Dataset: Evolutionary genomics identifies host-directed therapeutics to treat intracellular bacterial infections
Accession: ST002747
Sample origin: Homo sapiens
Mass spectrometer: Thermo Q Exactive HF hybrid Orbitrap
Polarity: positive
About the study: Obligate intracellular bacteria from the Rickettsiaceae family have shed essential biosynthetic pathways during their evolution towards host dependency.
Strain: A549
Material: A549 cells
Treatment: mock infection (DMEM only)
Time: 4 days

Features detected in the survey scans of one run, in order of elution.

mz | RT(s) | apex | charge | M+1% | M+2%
732.8771 | 301 | 3.3e6 | - | - | -
732.4312 | 302 | 4.2e6 | - | - | -
863.5623 | 302 | 3.7e6 | - | - | -
732.2404 | 302 | 3.3e6 | - | - | -
732.9281 | 302 | 8.8e6 | - | - | -
833.6759 | 302 | 3.7e6 | - | - | -
727.0483 | 302 | 3.2e6 | - | - | -
738.1220 | 302 | 3.1e6 | - | - | -
931.6126 | 302 | 2.4e6 | - | - | -
1524.1340 | 303 | 3.0e6 | - | - | -
794.5950 | 303 | 4.5e6 | - | - | -
704.5561 | 304 | 7.0e6 | - | - | -
1544.0895 | 304 | 4.5e6 | 1 | 97 | -
930.6072 | 304 | 3.3e6 | - | - | -
759.9459 | 304 | 2.3e6 | - | - | -
703.5439 | 304 | 2.1e6 | - | - | -
714.5063 | 304 | 7.7e6 | 1 | 39 | -
1570.1031 | 304 | 3.6e6 | 1 | 103 | -
776.5421 | 304 | 2.5e6 | - | - | -
1439.1415 | 304 | 2.5e6 | - | - | -
1526.1440 | 304 | 2.2e6 | - | - | -
759.1847 | 305 | 2.2e6 | - | - | -
1463.1494 | 305 | 5.7e6 | - | - | -
714.5434 | 305 | 4.3e6 | 1 | 56 | -
1508.0957 | 305 | 3.1e6 | - | - | -
372.7852 | 305 | 2.2e6 | - | - | -
1437.1347 | 305 | 7.6e6 | 1 | 81 | -
372.5343 | 305 | 1.9e6 | - | - | -
732.2221 | 306 | 3.9e6 | - | - | -
732.6743 | 306 | 3.8e6 | - | - | -
372.5228 | 306 | 2.1e6 | - | - | -
1452.1000 | 306 | 4.3e6 | - | - | -
733.4581 | 306 | 2.9e6 | - | - | -
819.6561 | 306 | 2.4e6 | - | - | -
366.2816 | 306 | 2.1e6 | - | - | -
366.0189 | 306 | 2.1e6 | - | - | -
1454.0542 | 307 | 9.2e6 | 1 | 91 | 50
1481.0768 | 307 | 7.7e6 | 1 | 71 | -
1520.0828 | 307 | 1.1e7 | - | - | -
1465.2127 | 307 | 2.5e6 | - | - | -
1469.1159 | 307 | 2.5e6 | - | - | -
808.6289 | 307 | 2.4e6 | - | - | -
372.7734 | 307 | 2.3e6 | - | - | -
738.1573 | 307 | 2.0e6 | - | - | -
366.0305 | 307 | 1.8e6 | - | - | -
732.9253 | 308 | 6.0e6 | - | - | -
1480.0702 | 308 | 4.7e6 | - | - | -
731.4138 | 308 | 5.2e6 | - | - | -
733.6558 | 308 | 3.7e6 | - | - | -
520.5090 | 308 | 2.3e6 | - | - | -
791.5415 | 308 | 9.0e6 | - | - | -
1453.1022 | 308 | 4.5e6 | - | - | -
1472.0772 | 308 | 3.5e6 | - | - | -
754.5348 | 308 | 2.6e6 | - | - | -
682.5621 | 309 | 3.5e6 | - | - | -
664.4902 | 309 | 3.0e6 | - | - | -
756.5539 | 309 | 1.9e6 | - | - | -
892.5909 | 310 | 1.0e7 | 1 | 67 | -
826.5600 | 310 | 3.7e6 | 1 | 49 | -
758.2397 | 310 | 3.2e6 | - | - | -
845.6742 | 310 | 2.6e6 | - | - | -
875.5627 | 310 | 2.0e6 | - | - | -
518.4925 | 310 | 2.0e6 | - | - | -
707.5410 | 310 | 2.0e6 | - | - | -
758.2060 | 310 | 7.7e6 | 1 | 40 | -
1506.0906 | 310 | 5.4e6 | 1 | 83 | -
536.5033 | 310 | 4.8e6 | - | - | -
780.5897 | 310 | 4.1e6 | - | - | -
758.9015 | 310 | 3.9e6 | - | - | -
859.6900 | 310 | 3.6e6 | - | - | -
1462.1201 | 310 | 3.6e6 | 1 | 124 | -
379.0260 | 310 | 2.1e6 | - | - | -
379.2770 | 310 | 2.1e6 | - | - | -
379.2896 | 310 | 2.0e6 | - | - | -
1546.1004 | 311 | 1.0e7 | 1 | 118 | 89
759.7516 | 311 | 8.9e6 | 1 | 48 | -
757.3680 | 311 | 8.6e6 | 1 | 53 | -
758.9471 | 311 | 7.9e6 | 1 | 51 | -
758.1676 | 311 | 6.1e6 | 2 | 123 | -
792.5441 | 311 | 2.5e6 | - | - | -
1533.1016 | 311 | 2.5e6 | - | - | -
1575.1486 | 311 | 2.4e6 | - | - | -
454.4616 | 311 | 2.2e6 | - | - | -
301.7878 | 311 | 1.0e7 | - | - | -
1529.1373 | 311 | 3.6e6 | - | - | -
780.5509 | 311 | 3.5e6 | 1 | 52 | -
764.4382 | 311 | 2.7e6 | - | - | -
711.5149 | 311 | 2.6e6 | - | - | -
1572.1172 | 312 | 3.2e6 | - | - | -
752.7684 | 312 | 3.0e6 | - | - | -
702.5421 | 312 | 2.8e6 | - | - | -
724.5260 | 312 | 5.2e6 | 1 | 47 | -
918.6074 | 312 | 2.2e6 | - | - | -
1483.0967 | 312 | 1.7e6 | - | - | -
858.6007 | 312 | 1.7e6 | - | - | -
1422.0758 | 313 | 3.1e6 | 1 | 91 | -
710.5123 | 313 | 5.3e6 | - | - | -
549.4874 | 313 | 3.7e6 | - | - | -
1573.1208 | 313 | 2.5e6 | 1 | 122 | -
728.5588 | 313 | 2.0e6 | - | - | -
806.5671 | 313 | 1.8e6 | - | - | -
1472.0691 | 313 | 4.8e6 | 1 | 57 | -
1430.0244 | 313 | 3.2e6 | 1 | 85 | -
784.9907 | 313 | 2.5e6 | - | - | -
842.6320 | 313 | 2.5e6 | - | - | -
1466.1092 | 313 | 1.4e6 | - | - | -
1555.1522 | 314 | 2.5e6 | - | - | -
784.1982 | 314 | 2.4e6 | - | - | -
1514.1426 | 314 | 1.5e6 | - | - | -
1480.0362 | 314 | 3.5e6 | 1 | 111 | -
599.5030 | 314 | 3.3e6 | 1 | 46 | -
1528.0488 | 314 | 1.9e6 | 1 | 89 | -
1479.1272 | 315 | 6.9e6 | 1 | 49 | -
1534.1219 | 315 | 2.4e6 | - | - | -
1506.0471 | 315 | 2.0e6 | 1 | 83 | -
1576.1674 | 315 | 7.5e6 | 1 | 107 | -
1456.0371 | 315 | 6.5e6 | 1 | 99 | 45
784.9759 | 315 | 3.1e6 | - | - | -
1432.0380 | 315 | 3.0e6 | 1 | 94 | -
758.9415 | 315 | 3.0e6 | - | - | -
913.5795 | 315 | 2.7e6 | - | - | -
785.8339 | 315 | 2.6e6 | - | - | -
1532.1044 | 315 | 2.1e6 | - | - | -
736.5649 | 315 | 1.4e6 | - | - | -
1436.0923 | 315 | 1.3e6 | - | - | -
807.5700 | 315 | 1.2e6 | - | - | -
1424.1012 | 315 | 2.4e6 | - | - | -
653.5501 | 315 | 2.3e6 | - | - | -
786.6345 | 315 | 1.9e6 | - | - | -
846.6004 | 315 | 1.3e6 | - | - | -
783.3215 | 316 | 2.3e6 | - | - | -
837.6100 | 316 | 1.8e6 | - | - | -
863.5643 | 316 | 8.6e6 | 1 | 53 | 20
575.5030 | 316 | 6.2e6 | - | - | -
1592.1599 | 316 | 2.4e6 | - | - | -
802.5587 | 316 | 1.7e6 | - | - | -
889.5797 | 317 | 1.0e7 | - | - | -
630.5532 | 317 | 6.3e6 | 1 | 34 | -
1508.1242 | 317 | 3.8e6 | - | - | -
1406.0227 | 317 | 3.1e6 | 1 | 74 | -
692.8848 | 317 | 1.1e6 | - | - | -
1458.1256 | 317 | 7.2e6 | - | - | -
1483.0625 | 317 | 4.8e6 | - | - | -
1538.1953 | 317 | 4.2e6 | - | - | -
756.6233 | 317 | 3.9e6 | - | - | -
1551.1479 | 317 | 1.1e7 | - | - | -
704.5575 | 317 | 8.0e6 | - | - | -
1470.1627 | 317 | 3.3e6 | - | - | -
736.5274 | 317 | 2.7e6 | 1 | 43 | -
1579.0767 | 317 | 2.1e6 | 1 | 144 | -
1408.1093 | 318 | 6.5e6 | 1 | 103 | -
890.5823 | 318 | 5.7e6 | 1 | 32 | -
1384.1115 | 318 | 5.0e6 | 1 | 88 | 46
1509.1327 | 318 | 3.0e6 | - | - | -
1511.1662 | 318 | 8.1e6 | 1 | 59 | -
1459.1216 | 318 | 7.0e6 | - | - | -
625.5192 | 318 | 3.8e6 | 1 | 35 | -
1432.1051 | 318 | 2.6e6 | - | - | -
1575.1397 | 318 | 2.1e6 | - | - | -
1382.0577 | 318 | 1.2e6 | - | - | -
1438.1213 | 319 | 9.3e6 | 1 | 93 | 37
1462.1232 | 319 | 7.0e6 | 1 | 72 | -
1537.1902 | 319 | 5.9e6 | - | - | -
1499.1766 | 319 | 3.9e6 | - | - | -
1445.1625 | 319 | 3.6e6 | 1 | 99 | -
1469.1536 | 319 | 3.1e6 | - | - | -
1471.1714 | 319 | 2.5e6 | - | - | -
1564.1681 | 319 | 1.5e6 | 1 | 88 | -
692.2196 | 319 | 1.3e6 | - | - | -
1513.1084 | 319 | 7.0e6 | - | - | -
1410.1166 | 319 | 4.2e6 | 1 | 84 | -
1539.1886 | 319 | 2.8e6 | - | - | -
758.9541 | 319 | 1.9e6 | - | - | -
536.5039 | 319 | 1.6e6 | - | - | -
894.6061 | 319 | 1.3e6 | - | - | -
1493.1347 | 319 | 5.4e6 | - | - | -
1512.0913 | 319 | 4.4e6 | - | - | -
1521.1817 | 319 | 1.3e6 | - | - | -
745.3964 | 319 | 1.1e6 | - | - | -
793.5531 | 320 | 1.8e6 | - | - | -
1472.1822 | 320 | 1.7e6 | - | - | -
783.3243 | 320 | 1.4e6 | - | - | -
838.5588 | 320 | 6.4e6 | 1 | 50 | -
1538.1564 | 320 | 3.5e6 | - | - | -
816.5641 | 320 | 3.5e6 | - | - | -
759.7552 | 320 | 1.7e6 | - | - | -
1441.0816 | 320 | 1.7e6 | - | - | -
785.8324 | 320 | 1.5e6 | - | - | -
1506.0878 | 321 | 8.6e6 | 1 | 114 | 78
1494.0835 | 321 | 7.3e6 | 1 | 95 | -
1514.0533 | 321 | 7.0e6 | 1 | 102 | -
607.5086 | 321 | 2.9e6 | - | - | -
749.4904 | 321 | 1.9e6 | - | - | -
1496.0397 | 321 | 6.6e6 | 1 | 97 | 53
1558.1325 | 321 | 3.2e6 | - | - | -
758.1994 | 321 | 1.8e6 | - | - | -
701.5205 | 321 | 1.4e6 | - | - | -
508.2822 | 321 | 1.0e6 | - | - | -
1464.1301 | 322 | 7.7e6 | - | - | -
1446.0299 | 322 | 4.8e6 | 1 | 74 | -
1541.1135 | 322 | 2.3e6 | - | - | -
1563.0781 | 322 | 2.0e6 | - | - | -
717.4692 | 322 | 2.0e6 | - | - | -
1464.0360 | 322 | 7.8e6 | 1 | 102 | -
1483.0882 | 322 | 5.3e6 | - | - | -
1456.0692 | 322 | 2.5e6 | 1 | 100 | -
576.5067 | 322 | 2.4e6 | - | - | -
718.9353 | 322 | 2.3e6 | - | - | -
1466.0871 | 322 | 1.0e7 | 1 | 94 | 36
1510.1570 | 322 | 9.3e6 | - | - | -
1416.0797 | 322 | 4.8e6 | 1 | 93 | -
1556.1646 | 323 | 5.5e6 | 1 | 90 | -
728.5214 | 323 | 3.9e6 | 1 | 47 | -
1559.1310 | 323 | 3.2e6 | 1 | 92 | -
1414.0548 | 323 | 3.1e6 | 1 | 71 | -
1520.1043 | 323 | 2.8e6 | 1 | 83 | -
802.5581 | 323 | 2.5e6 | - | - | -
1527.1553 | 323 | 1.1e7 | - | - | -
718.2207 | 323 | 3.2e6 | 1 | 50 | -
718.9053 | 323 | 2.1e6 | - | - | -
704.5246 | 323 | 1.6e6 | - | - | -
784.9767 | 323 | 1.8e6 | - | - | -
1583.1781 | 323 | 1.7e6 | - | - | -
1552.1672 | 324 | 1.1e7 | 1 | 106 | -
718.5139 | 324 | 3.6e6 | - | - | -
1494.1140 | 324 | 2.3e6 | - | - | -
1458.1226 | 324 | 1.7e6 | - | - | -
1588.0828 | 324 | 1.5e6 | - | - | -
822.5993 | 324 | 6.0e6 | 1 | 60 | -
1540.1779 | 325 | 6.0e6 | 1 | 77 | -
976.6844 | 325 | 2.0e6 | - | - | -
768.2119 | 325 | 1.7e6 | - | - | -
301.7971 | 325 | 1.0e7 | - | - | -
1536.1733 | 325 | 8.7e6 | 1 | 91 | -
524.5038 | 325 | 2.5e6 | - | - | -
1578.1798 | 326 | 5.2e6 | 1 | 88 | 60
769.7970 | 326 | 2.1e6 | - | - | -
804.5900 | 326 | 2.0e6 | - | - | -
768.1961 | 326 | 1.9e6 | - | - | -
705.5616 | 326 | 4.3e6 | - | - | -
226.6472 | 326 | 2.6e6 | - | - | -
990.7002 | 326 | 2.3e6 | - | - | -
226.6538 | 326 | 2.3e6 | - | - | -
767.3646 | 326 | 2.1e6 | - | - | -
915.5955 | 326 | 1.9e6 | - | - | -
908.6653 | 326 | 1.6e6 | - | - | -
932.6215 | 327 | 9.7e6 | 1 | 66 | 27
1562.1857 | 327 | 4.0e6 | 1 | 112 | 51
341.3044 | 327 | 1.5e6 | - | - | -
577.5182 | 327 | 1.0e6 | - | - | -
806.6044 | 327 | 2.5e6 | - | - | -
910.6186 | 327 | 2.4e6 | - | - | -
226.9042 | 327 | 1.6e6 | - | - | -
520.5093 | 327 | 1.3e6 | - | - | -
1538.1858 | 328 | 6.9e6 | - | - | -
1542.1795 | 328 | 1.9e6 | - | - | -
1460.1399 | 328 | 8.0e6 | 1 | 95 | -
655.5654 | 328 | 1.9e6 | 1 | 57 | -
1566.1833 | 328 | 1.7e6 | - | - | -
226.8983 | 328 | 1.6e6 | - | - | -
754.5744 | 328 | 8.7e6 | 1 | 50 | -
1517.1721 | 328 | 3.2e6 | - | - | -
720.5421 | 328 | 2.1e6 | - | - | -
723.9861 | 328 | 1.6e6 | - | - | -
718.2326 | 329 | 5.5e6 | - | - | -
718.8910 | 329 | 2.1e6 | - | - | -
1490.1551 | 329 | 1.1e7 | 1 | 84 | 37
740.5561 | 329 | 2.7e6 | - | - | -
1424.1403 | 329 | 2.1e6 | - | - | -
1567.1876 | 329 | 1.9e6 | - | - | -
886.6325 | 329 | 1.7e6 | - | - | -
713.2238 | 329 | 1.7e6 | - | - | -
717.4653 | 330 | 3.3e6 | - | - | -
793.5563 | 330 | 3.0e6 | - | - | -
1564.0890 | 330 | 2.2e6 | - | - | -
711.5676 | 330 | 1.8e6 | - | - | -
724.0189 | 330 | 1.7e6 | - | - | -
1539.1922 | 330 | 6.0e6 | - | - | -
719.6716 | 330 | 5.1e6 | 1 | 43 | -
1392.0795 | 330 | 5.1e6 | 1 | 91 | 36
692.5227 | 330 | 3.9e6 | 1 | 45 | -
1449.1595 | 330 | 2.7e6 | - | - | -
1418.0920 | 330 | 1.5e6 | 1 | 123 | -
1516.1738 | 330 | 5.5e6 | - | - | -
1497.1096 | 330 | 2.8e6 | 1 | 60 | -
1490.0561 | 330 | 1.8e6 | 1 | 121 | -
1489.1754 | 331 | 1.0e7 | - | - | -
704.5224 | 331 | 6.5e6 | 1 | 50 | -
1398.0315 | 331 | 6.1e6 | 1 | 106 | 50
1440.0486 | 331 | 2.2e6 | - | - | -
840.5755 | 331 | 6.2e6 | 1 | 55 | -
1568.1646 | 331 | 4.4e6 | 1 | 113 | -
780.5893 | 332 | 1.0e7 | 1 | 35 | -
1555.1861 | 332 | 6.5e6 | - | - | -
1496.1125 | 332 | 3.2e6 | - | - | -
484.2820 | 332 | 3.0e6 | - | - | -
361.2733 | 332 | 2.5e6 | - | - | -
1466.1624 | 332 | 1.8e6 | - | - | -
862.6219 | 332 | 1.6e6 | - | - | -
583.5076 | 332 | 9.4e6 | 1 | 42 | -
818.6049 | 332 | 8.6e6 | - | - | -
1539.0817 | 332 | 2.7e6 | - | - | -
1559.1263 | 332 | 2.0e6 | - | - | -
744.9632 | 332 | 1.2e6 | - | - | -
1408.0737 | 333 | 2.5e6 | 1 | 113 | -
724.1698 | 333 | 1.8e6 | - | - | -
1507.1653 | 333 | 4.2e6 | - | - | -
1466.0623 | 333 | 4.2e6 | 1 | 92 | -
1472.1383 | 333 | 3.5e6 | - | - | -
835.6884 | 333 | 2.1e6 | - | - | -
364.2604 | 333 | 1.7e6 | - | - | -
1534.1179 | 333 | 6.7e6 | 1 | 120 | 66
755.5430 | 333 | 6.7e6 | 1 | 43 | -
734.2068 | 333 | 5.2e6 | 1 | 44 | -
735.6976 | 333 | 4.8e6 | - | - | -
819.6093 | 333 | 4.1e6 | - | - | -
733.4225 | 333 | 4.0e6 | - | - | -
724.4527 | 333 | 3.7e6 | - | - | -
1194.8171 | 333 | 3.2e6 | 1 | 74 | -
1560.1362 | 333 | 2.8e6 | 1 | 99 | -
734.9532 | 333 | 2.5e6 | - | - | -
825.6454 | 333 | 2.3e6 | - | - | -
725.6311 | 333 | 2.2e6 | - | - | -
748.6020 | 333 | 1.8e6 | - | - | -
734.2520 | 333 | 1.8e6 | - | - | -
734.1925 | 334 | 3.2e6 | - | - | -
1424.0459 | 334 | 2.7e6 | 1 | 76 | -
1477.1029 | 334 | 2.7e6 | - | - | -
768.5521 | 335 | 9.9e6 | - | - | -
754.5388 | 335 | 9.8e6 | - | - | -
865.5811 | 335 | 4.1e6 | 1 | 56 | -
1533.1719 | 335 | 3.2e6 | - | - | -
718.5385 | 335 | 2.0e6 | - | - | -
1500.0783 | 335 | 3.0e6 | 1 | 84 | -
1517.1721 | 335 | 2.1e6 | - | - | -
1570.1788 | 336 | 1.1e7 | 1 | 101 | -
730.5384 | 336 | 6.6e6 | 1 | 48 | -
780.5541 | 336 | 2.5e6 | - | - | -
844.6224 | 336 | 2.5e6 | - | - | -
1490.1365 | 336 | 2.4e6 | - | - | -
1434.0886 | 336 | 4.7e6 | 1 | 95 | 49
782.6042 | 336 | 8.6e6 | - | - | -
1503.1391 | 336 | 5.1e6 | - | - | -
1466.1495 | 336 | 2.4e6 | 1 | 119 | -
676.5228 | 336 | 1.9e6 | - | - | -
759.3742 | 337 | 5.3e6 | 1 | 52 | -
782.5675 | 337 | 2.2e6 | - | - | -
762.8476 | 337 | 1.6e6 | - | - | -
762.7809 | 337 | 3.5e6 | - | - | -
862.7074 | 337 | 2.0e6 | - | - | -
754.7623 | 338 | 3.8e6 | - | - | -
766.4769 | 338 | 3.5e6 | - | - | -
766.5149 | 338 | 2.9e6 | - | - | -
758.3554 | 338 | 1.6e6 | - | - | -
380.0474 | 338 | 2.8e6 | 2 | 70 | -
761.4830 | 339 | 4.6e6 | - | - | -
380.2836 | 339 | 3.4e6 | - | - | -
380.0328 | 339 | 3.4e6 | 2 | 59 | -
761.5228 | 339 | 9.7e6 | - | - | -
759.3825 | 339 | 7.8e6 | 1 | 47 | -
761.7677 | 339 | 5.7e6 | - | - | -
761.9622 | 339 | 4.7e6 | - | - | -
761.1916 | 339 | 4.1e6 | - | - | -
380.2983 | 339 | 2.7e6 | - | - | -
765.5994 | 339 | 2.0e6 | - | - | -
1580.1044 | 339 | 2.0e6 | - | - | -
301.7875 | 340 | 9.3e6 | - | - | -
760.2493 | 340 | 4.6e6 | - | - | -
847.6883 | 340 | 2.8e6 | - | - | -
861.7059 | 340 | 3.7e6 | - | - | -
1462.1091 | 341 | 3.8e6 | - | - | -
761.7774 | 341 | 5.4e6 | - | - | -
1492.1673 | 341 | 2.9e6 | 1 | 81 | -
386.5377 | 341 | 1.8e6 | - | - | -
386.7887 | 341 | 1.8e6 | - | - | -
386.8012 | 341 | 1.6e6 | - | - | -
1472.1020 | 341 | 1.6e6 | - | - | -
1487.1211 | 342 | 7.6e6 | - | - | -
1502.1153 | 342 | 4.0e6 | 1 | 105 | -
386.5501 | 342 | 1.7e6 | - | - | -
846.6366 | 343 | 7.4e6 | 1 | 40 | -
605.5495 | 343 | 5.6e6 | 1 | 47 | -
785.3292 | 343 | 5.3e6 | 1 | 54 | -
1498.1208 | 343 | 4.4e6 | 1 | 99 | -
730.5380 | 343 | 3.6e6 | - | - | -
1533.1891 | 343 | 2.7e6 | - | - | -
1576.1484 | 343 | 9.4e6 | 1 | 98 | -
787.8554 | 343 | 8.6e6 | 1 | 56 | -
786.1978 | 343 | 8.1e6 | 3 | 210 | -
730.5751 | 343 | 5.9e6 | 1 | 39 | -
1488.1275 | 343 | 4.3e6 | - | - | -
787.0246 | 343 | 3.8e6 | - | - | -
780.4736 | 343 | 2.6e6 | - | - | -
787.1985 | 344 | 4.2e6 | 3 | 213 | -
786.2100 | 344 | 8.1e6 | - | - | -
1518.1829 | 344 | 6.4e6 | 1 | 99 | -
804.5737 | 344 | 4.7e6 | 1 | 59 | -
788.0240 | 344 | 3.7e6 | - | - | -
887.7219 | 344 | 3.7e6 | 1 | 64 | -
808.5818 | 344 | 3.7e6 | - | - | -
